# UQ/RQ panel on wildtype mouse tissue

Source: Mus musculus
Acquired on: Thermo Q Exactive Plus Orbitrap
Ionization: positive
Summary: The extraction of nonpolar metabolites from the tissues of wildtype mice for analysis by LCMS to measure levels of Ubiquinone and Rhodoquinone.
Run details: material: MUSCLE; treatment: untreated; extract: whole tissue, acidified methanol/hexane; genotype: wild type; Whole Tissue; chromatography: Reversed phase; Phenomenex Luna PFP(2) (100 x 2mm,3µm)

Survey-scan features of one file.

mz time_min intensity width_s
890.670 6.09 4.8e4 7
811.577 6.09 4.2e4 19
655.384 6.09 4.2e4 6
648.476 6.09 3.6e4 14
753.498 6.09 3.6e4 34
829.615 6.09 3.5e4 15
786.595 6.09 3.5e4 20
797.662 6.09 3.0e4 14
662.448 6.09 2.4e4 47
715.450 6.09 2.1e4 16
719.492 6.09 2.1e4 15
877.613 6.09 2.1e4 5
823.568 6.11 2.3e4 7
745.537 6.11 2.2e4 9
973.734 6.11 2.2e4 16
681.499 6.12 2.6e4 19
845.626 6.13 3.3e4 9
858.650 6.14 4.9e4 6
926.691 6.14 4.9e4 9
853.642 6.14 3.9e4 4
798.662 6.14 2.9e4 5
783.620 6.14 2.9e4 2
608.577 6.14 2.7e4 12
831.620 6.14 2.5e4 17
751.498 6.14 2.5e4 30
977.703 6.14 2.5e4 3
726.455 6.14 2.5e4 13
861.487 6.14 2.0e4 21
973.742 6.16 2.2e4 6
716.555 6.17 2.5e4 7
831.633 6.17 2.2e4 13
757.576 6.18 4.0e4 17
845.620 6.18 3.4e4 4
874.804 6.18 2.6e4 4
851.594 6.18 2.3e4 4
666.600 6.19 3.9e4 17
680.699 6.19 3.8e4 15
859.675 6.19 3.4e4 6
956.738 6.19 2.9e4 10
605.527 6.19 2.4e4 45
